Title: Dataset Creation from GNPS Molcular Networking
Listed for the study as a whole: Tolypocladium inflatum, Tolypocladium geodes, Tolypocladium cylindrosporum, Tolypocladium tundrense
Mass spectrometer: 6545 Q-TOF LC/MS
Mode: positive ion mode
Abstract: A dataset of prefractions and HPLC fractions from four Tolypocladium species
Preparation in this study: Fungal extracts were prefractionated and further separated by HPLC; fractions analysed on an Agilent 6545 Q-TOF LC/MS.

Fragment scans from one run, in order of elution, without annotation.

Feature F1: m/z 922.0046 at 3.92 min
301.1164:92 871.9410:46 884.9563:223 887.4299:67 895.7125:59 922.0090:999

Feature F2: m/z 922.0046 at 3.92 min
73.0077:102 378.1741:54 617.3259:52 790.9900:122 802.3284:71 895.5563:51 922.0073:999

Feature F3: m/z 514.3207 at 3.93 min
215.1272:999 216.1316:110 303.1809:97 347.2049:60 348.2098:179 391.2328:149 479.2825:257 480.1926:45 480.7182:39

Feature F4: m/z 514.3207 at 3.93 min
97.1008:559 117.0685:174 117.0900:135 197.1171:222 210.0542:106 215.1266:999 216.1337:127 260.1653:33 316.7962:129 342.8527:57 346.9971:310 391.2330:37 402.2111:242 488.2907:94 489.2817:41

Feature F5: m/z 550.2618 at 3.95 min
401.2221:196 405.0110:37 532.2551:45 550.2629:999

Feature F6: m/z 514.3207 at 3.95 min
89.0586:104 133.0836:317 215.1261:999 216.1301:78 259.1554:32 303.1805:616 347.2097:80 392.2364:68 448.8354:60 449.8372:160 454.9076:191 454.9472:44 479.2871:268 479.7089:81

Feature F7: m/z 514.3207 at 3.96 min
55.0562:270 89.0600:954 98.1043:999 117.0748:256 125.1001:303 215.1226:932 216.1269:962 259.1570:151 293.1684:372 293.1901:41 305.1931:98 389.2841:351 457.7905:109 488.2754:338

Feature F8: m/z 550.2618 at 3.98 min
111.0414:662 210.0892:47 215.1252:673 230.1291:184 274.1147:325 276.1361:100 318.1424:396 330.1613:57 409.1823:65 415.7391:708 478.2334:158 488.2242:999 507.2296:607 508.2397:142 521.2106:20 523.2677:431 550.2578:784

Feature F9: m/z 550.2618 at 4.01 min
244.1315:35 280.0501:27 321.2061:90 344.8703:73 457.3593:20 484.7598:107 510.2715:25 519.2556:75 522.2641:104 550.2628:999

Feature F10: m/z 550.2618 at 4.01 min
69.0350:199 190.0655:225 230.1131:55 288.1315:156 290.1447:99 291.1476:137 338.1219:162 370.9720:55 393.1744:116 401.1765:218 478.2451:46 479.2424:101 506.2361:232 522.2682:464 550.2593:999

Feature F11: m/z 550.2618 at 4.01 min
157.1330:135 464.2071:37 486.9490:233 507.2433:138 507.8341:83 508.6635:94 537.2473:76 550.2596:999

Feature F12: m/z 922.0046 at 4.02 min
801.2076:20 814.2773:104 851.4087:51 901.8629:111 922.0113:999

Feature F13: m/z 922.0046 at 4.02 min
93.0136:39 327.1937:47 433.9527:14 610.1813:85 633.3237:28 677.9670:54 766.3446:85 778.9703:31 887.3905:66 917.4543:103 922.0079:999

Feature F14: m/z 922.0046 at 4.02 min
86.0950:246 215.1264:187 227.9307:175 236.9592:348 244.1098:76 248.9135:246 321.9314:90 339.9450:167 341.9338:279 370.9787:59 480.2535:124 545.9615:168 546.9558:125 567.9595:77 590.7079:225 657.9653:139 675.9873:83 676.3883:152 677.9946:66 678.9730:91 789.9944:359 790.2191:34 790.9824:267 807.9964:74 922.0128:999

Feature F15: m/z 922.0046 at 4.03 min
202.0087:58 899.7465:72 917.3662:72 922.0063:999

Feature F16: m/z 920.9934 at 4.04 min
555.2203:999 853.2838:127 862.9231:158

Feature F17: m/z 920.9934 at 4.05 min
514.7311:524 636.9757:196 677.9681:210 804.7195:999 864.4561:130 868.8140:42 873.3884:261

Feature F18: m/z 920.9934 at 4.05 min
72.0439:375 226.0751:218 237.9703:101 321.9292:77 335.1957:881 397.1465:105 459.2416:140 523.9520:80 524.1149:200 543.9515:88 565.9575:491 566.9598:395 585.6152:145 599.2831:214 621.3116:76 655.9763:418 672.3207:198 677.9766:999 740.2198:105 764.1031:213 789.9895:595 790.9812:185

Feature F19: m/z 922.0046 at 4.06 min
576.0011:118 815.6627:33 829.4061:28 866.2947:11 905.0671:185 919.0133:230 919.1600:6 922.0079:999

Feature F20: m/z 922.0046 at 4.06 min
160.0334:43 248.1113:176 397.1537:169 550.2512:88 563.3540:55 639.1630:91 674.7163:89 677.9912:80 789.9782:54 804.1190:50 815.3749:41 864.7847:316 864.8444:29 886.4882:44 912.0846:221 919.4214:152 922.0049:999

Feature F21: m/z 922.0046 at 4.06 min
64.9763:357 216.0697:119 226.9122:116 229.9189:46 247.9255:183 321.9279:145 341.9332:131 367.1960:150 431.9447:350 454.9325:209 545.9538:122 565.9550:119 677.9783:607 769.9842:191 789.9897:156 790.9813:89 791.4601:48 922.0067:999

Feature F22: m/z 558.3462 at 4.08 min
89.0615:444 123.0433:177 133.0844:380 188.9125:221 215.1257:999 216.1310:234 225.1633:123 259.1532:309 260.1584:485 279.1227:319 303.1808:293 347.1976:534 391.2404:92 437.2612:704 517.7402:200 523.3141:528 524.3000:45 541.2350:166

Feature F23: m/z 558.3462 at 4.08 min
67.0523:97 70.0657:73 97.1027:100 117.0677:76 197.1153:237 215.1273:999 250.1437:128 303.1870:39 380.0002:213 415.0664:192 522.1935:72

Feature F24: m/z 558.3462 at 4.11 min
197.1254:261 215.1250:999 259.1530:424 303.1810:32 347.2057:204 391.2284:317 417.2477:83 436.2647:100 445.1902:44 479.2794:271 490.8133:453 514.7175:211 523.3138:174 525.3299:39 543.2294:500

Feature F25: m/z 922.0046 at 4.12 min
721.7657:30 843.3651:315 873.3521:63 888.1396:254 904.5336:37 922.0023:999

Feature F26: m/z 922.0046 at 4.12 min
106.0675:130 319.9369:31 446.1845:36 574.1691:19 727.3613:16 759.2017:9 777.1191:11 922.0100:999

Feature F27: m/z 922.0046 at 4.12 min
188.9268:188 226.9982:337 240.0010:271 321.9295:206 403.9412:87 460.0017:317 463.0717:222 468.1736:27 471.9550:95 554.6703:188 585.3062:38 677.9765:308 678.9726:195 679.9778:25 789.9884:198 791.9783:68 862.4257:150 888.5087:114 922.0113:999

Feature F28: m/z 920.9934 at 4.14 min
596.5745:77 822.8112:105 853.8708:105 855.7430:999 904.5427:160 913.3642:200

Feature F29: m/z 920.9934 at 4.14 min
211.9042:252 238.9573:292 262.1173:148 330.9694:233 340.9206:436 354.8008:195 453.9437:316 516.2234:423 545.9564:512 577.3721:126 657.9740:100 676.9815:267 677.9721:999 678.9635:197 748.3740:259 769.9831:365 789.9828:561 790.6111:51 791.0007:203 791.9828:98 792.7806:187

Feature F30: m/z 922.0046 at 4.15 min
789.9926:43 841.8928:134 880.8531:70 900.8715:76 913.4067:70 922.0063:999
